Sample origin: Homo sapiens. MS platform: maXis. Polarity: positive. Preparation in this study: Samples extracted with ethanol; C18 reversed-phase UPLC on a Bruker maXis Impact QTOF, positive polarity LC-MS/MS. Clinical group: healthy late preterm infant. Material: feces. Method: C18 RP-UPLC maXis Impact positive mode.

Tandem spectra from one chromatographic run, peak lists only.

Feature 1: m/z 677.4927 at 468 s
strong (>30%): 677.4934
medium (5-30%): 337.1110 365.1416
weak (<5%): 338.1114 366.1447

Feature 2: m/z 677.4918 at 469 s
strong (>30%): 677.4930
medium (5-30%): 337.1114 365.1430 366.1450
weak (<5%): 338.1130

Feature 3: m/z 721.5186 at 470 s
strong (>30%): 721.5197
weak (<5%): 89.0599 133.0867 177.1122 337.1078 719.4970

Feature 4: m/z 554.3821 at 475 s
strong (>30%): 554.3808
weak (<5%): 89.0596 117.0917 133.0880 175.1359 331.2146 337.1113 517.3329 551.3882

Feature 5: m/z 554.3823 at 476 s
strong (>30%): 554.3815
weak (<5%): 117.0942 133.0854 177.1254 313.1959 389.2604 447.2982 517.3379 551.3742 551.6315 551.8729 552.3705

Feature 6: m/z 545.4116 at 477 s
strong (>30%): 545.4113
medium (5-30%): 337.1083
weak (<5%): 59.0522 117.0920 149.0593 233.0867 313.2057 331.2172 338.1063 371.2440 389.2574 447.3022 505.3359 543.3561

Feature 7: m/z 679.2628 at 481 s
strong (>30%): 337.1096 365.1421 677.4910
medium (5-30%): 338.1119 366.1467

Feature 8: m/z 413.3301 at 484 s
strong (>30%): 413.3306
weak (<5%): 149.0626 289.1247 401.2510 402.2573

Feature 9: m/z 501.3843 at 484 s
strong (>30%): 501.3839
weak (<5%): 499.3837

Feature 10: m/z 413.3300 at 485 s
strong (>30%): 413.3303
weak (<5%): 149.0635 387.2401 401.2418 402.2608

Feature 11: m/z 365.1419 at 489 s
strong (>30%): 365.1428
medium (5-30%): 89.0594 151.0980 243.1042
weak (<5%): 149.0255

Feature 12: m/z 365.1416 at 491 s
strong (>30%): 365.1420
medium (5-30%): 89.0602 243.1040
weak (<5%): 151.0990

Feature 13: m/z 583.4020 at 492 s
strong (>30%): 583.4016
weak (<5%): 89.0588 117.0946 175.1335 233.1778 313.2028 331.2180 337.1085 389.2563 447.2998 505.3491 558.0216 563.3905 581.3988

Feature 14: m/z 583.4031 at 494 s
strong (>30%): 262.9984 583.4024
medium (5-30%): 152.9964 180.9916 181.9955 199.0043 216.9917 219.0049 235.0040 236.0099 244.9870 264.0012 337.1079 558.0263

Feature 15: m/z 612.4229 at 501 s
strong (>30%): 612.4246
medium (5-30%): 609.3478 610.3459
weak (<5%): 117.0942 175.1352 337.1099 389.2508 399.2161 447.3019 609.4147

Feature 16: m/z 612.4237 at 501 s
strong (>30%): 612.4235
medium (5-30%): 609.3511
weak (<5%): 117.0921 175.1337 313.2000 337.1053 338.1119 365.1381 389.2543 399.2100 429.2838 447.2942 609.9172 610.3490

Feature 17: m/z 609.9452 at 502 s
strong (>30%): 117.0932 157.1049 175.1347 186.1272 313.2023 337.1083 389.2524 505.3372
medium (5-30%): 233.1768 255.1584 291.2231 563.3895

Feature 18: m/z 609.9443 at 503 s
strong (>30%): 117.0917 157.1251 175.1349 255.1609 337.1090 389.2590 447.2958
medium (5-30%): 115.0758 157.0993 186.1222 313.2012 365.1437 505.3451 506.3497

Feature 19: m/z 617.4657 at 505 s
strong (>30%): 540.0130 617.4680
medium (5-30%): 331.9575 351.9643 393.9733 413.9813 415.9749 455.9900 475.9977 477.9948 558.0244
weak (<5%): 315.1021 457.9893 613.9250

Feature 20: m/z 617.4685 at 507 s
strong (>30%): 540.0119 617.4676
medium (5-30%): 393.9731 455.9920 475.9992 477.9948 558.0215
weak (<5%): 269.9409 289.9487 331.9588 351.9629 413.9820 415.9766 457.9919

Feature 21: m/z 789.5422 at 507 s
strong (>30%): 184.0757 789.5421
medium (5-30%): 337.1088
weak (<5%): 185.0802 365.1382 605.5603

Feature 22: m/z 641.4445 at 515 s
strong (>30%): 641.4427
weak (<5%): 81.0339 117.0917 175.1337 233.1778 291.2182 337.1101 389.2495 429.2831 447.2966 505.3380 563.3900 639.4304

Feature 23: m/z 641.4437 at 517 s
strong (>30%): 641.4432
weak (<5%): 117.0905 157.1069 175.1322 186.1281 233.1760 337.1078 389.2551 445.2861 447.2951 505.3400 563.3868 621.4247 639.8964

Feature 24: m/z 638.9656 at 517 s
strong (>30%): 117.0917 157.1042 175.1358 186.1287 233.1751 313.2043 331.2191 337.1097 389.2580 447.2968 505.3398
medium (5-30%): 448.3097 563.3861 621.4305

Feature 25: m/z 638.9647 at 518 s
strong (>30%): 117.0921 157.1049 175.1331 186.1273 313.2010 389.2565 447.2943 505.3404 563.3846
medium (5-30%): 325.2036 331.2098 337.1104 429.2874 621.4308

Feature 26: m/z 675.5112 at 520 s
strong (>30%): 337.1078 365.1407 675.5094
weak (<5%): 338.1118 366.1428

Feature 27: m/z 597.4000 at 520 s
strong (>30%): 597.3979
medium (5-30%): 101.0610 337.1073 574.3843 574.8945 595.3570

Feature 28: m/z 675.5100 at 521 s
strong (>30%): 365.1407 675.5097
medium (5-30%): 337.1097
weak (<5%): 366.1433

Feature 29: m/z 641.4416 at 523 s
strong (>30%): 641.4415
medium (5-30%): 115.0770
weak (<5%): 117.0915 337.1155

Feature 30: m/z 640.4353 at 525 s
strong (>30%): 640.4349
medium (5-30%): 115.0769 337.1110
weak (<5%): 117.0928 325.2067 387.2367 445.2945 590.3848 621.4267

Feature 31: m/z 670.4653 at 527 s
strong (>30%): 670.4651
weak (<5%): 117.0928 175.1343 313.2009 337.1152 371.2478 389.2545 447.3002 621.4308

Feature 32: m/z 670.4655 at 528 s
strong (>30%): 670.4648
weak (<5%): 117.0926 157.1052 175.1344 186.1263 233.1793 313.2026 331.2148 337.1068 389.2628 447.2996 505.3339 563.3848 621.4220

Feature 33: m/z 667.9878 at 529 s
strong (>30%): 115.0778 117.0922 157.1054 157.1250 175.1340 186.1249 233.1777 313.2042 337.1100 389.2549 447.2968 505.3390 563.3860 621.4275

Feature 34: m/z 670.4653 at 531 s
strong (>30%): 670.4650
weak (<5%): 81.0318 117.0911 157.1047 175.1347 186.1250 233.1778 313.2045 331.2133 389.2585 447.2958 505.3408 563.3815 621.4282

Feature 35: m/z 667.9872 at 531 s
strong (>30%): 115.0760 117.0909 157.1070 175.1342 186.1256 389.2559 447.2970 505.3378 563.3848 621.4252
medium (5-30%): 233.1767 313.2041 331.2155 448.3074

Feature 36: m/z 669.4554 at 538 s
strong (>30%): 669.4565
medium (5-30%): 337.1088
weak (<5%): 115.0769 117.0912 445.2760 447.2969

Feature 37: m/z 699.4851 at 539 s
strong (>30%): 699.4842
weak (<5%): 99.0831 117.0919 157.1073 175.1343 233.1783 313.2054 331.2173 337.1093 389.2553 447.2930 505.3384 621.4161 679.4540

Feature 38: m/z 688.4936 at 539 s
strong (>30%): 117.0923 175.1351 389.2541 447.3002 505.3420 621.4213
medium (5-30%): 115.0762 186.1264 233.1810 255.1581 313.1994 337.1053 563.3871 679.4600

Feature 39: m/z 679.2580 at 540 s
strong (>30%): 337.1082 365.1404
medium (5-30%): 87.0445 117.0922 175.1352 338.1159 366.1453

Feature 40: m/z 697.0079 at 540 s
strong (>30%): 117.0913 157.1219 175.1333 233.1770 337.1089 389.2534 447.2983 505.3404 563.3815 621.4286 679.4635
medium (5-30%): 157.1057 186.1247 313.2021

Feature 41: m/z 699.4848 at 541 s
strong (>30%): 699.4839
weak (<5%): 117.0910 157.1035 175.1343 186.1274 233.1793 331.2144 389.2523 447.2971 505.3427 563.3831 621.4230 622.4258 679.4681

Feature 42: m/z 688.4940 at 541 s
strong (>30%): 117.0911 157.1042 175.1346 233.1768 331.2134 389.2558 447.2955 505.3422 563.3799 564.3868 621.4236
medium (5-30%): 157.1223 506.3403 679.4680

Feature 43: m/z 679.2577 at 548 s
strong (>30%): 337.1066 365.1396
medium (5-30%): 115.0775 338.1117 366.1436 677.4523
weak (<5%): 367.1479

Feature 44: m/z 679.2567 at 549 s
strong (>30%): 337.1086 365.1399
medium (5-30%): 338.1102 366.1415 677.4535
weak (<5%): 367.1420

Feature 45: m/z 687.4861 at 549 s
strong (>30%): 115.0765 684.4614 684.9576 685.4659
medium (5-30%): 173.1176 311.1867 337.1051 369.2313 387.2401 445.2796 447.2969 503.3186 561.3691 685.9700

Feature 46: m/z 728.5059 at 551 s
strong (>30%): 728.5057
weak (<5%): 117.0905 157.1041 175.1332 233.1783 331.2134 337.1057 389.2581 447.2970 505.3407 563.3813 621.4155 679.4658 724.9631

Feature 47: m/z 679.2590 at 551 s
strong (>30%): 337.1092 365.1394
medium (5-30%): 338.1111 366.1392 677.4572

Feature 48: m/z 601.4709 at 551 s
strong (>30%): 601.4698
weak (<5%): 337.1099 365.1379 558.0250

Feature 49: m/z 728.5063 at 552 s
strong (>30%): 728.5062
weak (<5%): 117.0910 157.1046 157.1254 175.1347 186.1270 233.1774 337.1108 389.2557 447.2999 505.3357 563.3851 621.4250 679.4698

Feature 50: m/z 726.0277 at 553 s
strong (>30%): 117.0916 157.1088 157.1203 175.1356 233.1774 313.2024 331.2122 389.2536 447.2983 505.3402 563.3825 621.4208 622.4254 679.4688

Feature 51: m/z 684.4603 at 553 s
strong (>30%): 684.4603
medium (5-30%): 87.0445 661.4536
weak (<5%): 115.0760 337.1053 338.1107 365.1367 367.1429 417.2496 447.3048 505.3420 563.3975 662.4666 680.9382

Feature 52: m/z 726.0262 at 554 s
strong (>30%): 117.0925 157.1045 157.1214 175.1340 186.1262 233.1764 313.2019 331.2116 389.2561 447.2985 505.3398 563.3795 621.4244 679.4667

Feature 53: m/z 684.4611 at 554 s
strong (>30%): 684.4596
medium (5-30%): 87.0428 337.1057 661.4536
weak (<5%): 233.0803 365.1420 366.1500 447.2929 563.3695 662.4553 680.9498

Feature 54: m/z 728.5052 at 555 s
strong (>30%): 728.5054
weak (<5%): 117.0911 157.1045 175.1339 186.1267 233.1752 313.1984 331.2122 389.2549 447.2951 505.3398 563.3844 621.4235 679.4690

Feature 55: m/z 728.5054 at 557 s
strong (>30%): 728.5051
weak (<5%): 115.0763 117.0916 157.1038 175.1345 313.1978 331.2122 337.1091 389.2546 447.2971 505.3388 563.3842 621.4230 679.4651

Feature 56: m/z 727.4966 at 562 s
strong (>30%): 727.4963
medium (5-30%): 337.1082
weak (<5%): 117.0891 173.1181 338.1126 389.2575 447.3014

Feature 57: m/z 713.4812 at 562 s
strong (>30%): 713.4832
weak (<5%): 87.0440 99.0822 115.0729 117.0906 157.1227 200.1223 337.1079 387.2375 389.2524 417.2473 563.3882 690.4838 711.5019

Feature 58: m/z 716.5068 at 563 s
strong (>30%): 713.4818 713.9836 714.4858
medium (5-30%): 115.0762 714.9860
weak (<5%): 337.1066

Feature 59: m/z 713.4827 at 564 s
strong (>30%): 713.4803
weak (<5%): 87.0450 175.1376 203.1295 337.1093 365.1422 399.2178 505.3404 563.3797 564.3958 621.4239 679.4657 690.4766 690.9902

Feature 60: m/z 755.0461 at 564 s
strong (>30%): 117.0907 175.1335 186.1251 215.1460 233.1766 331.2121 389.2563 390.2576 447.2971 505.3375 563.3788 621.4274 679.4667 737.5018
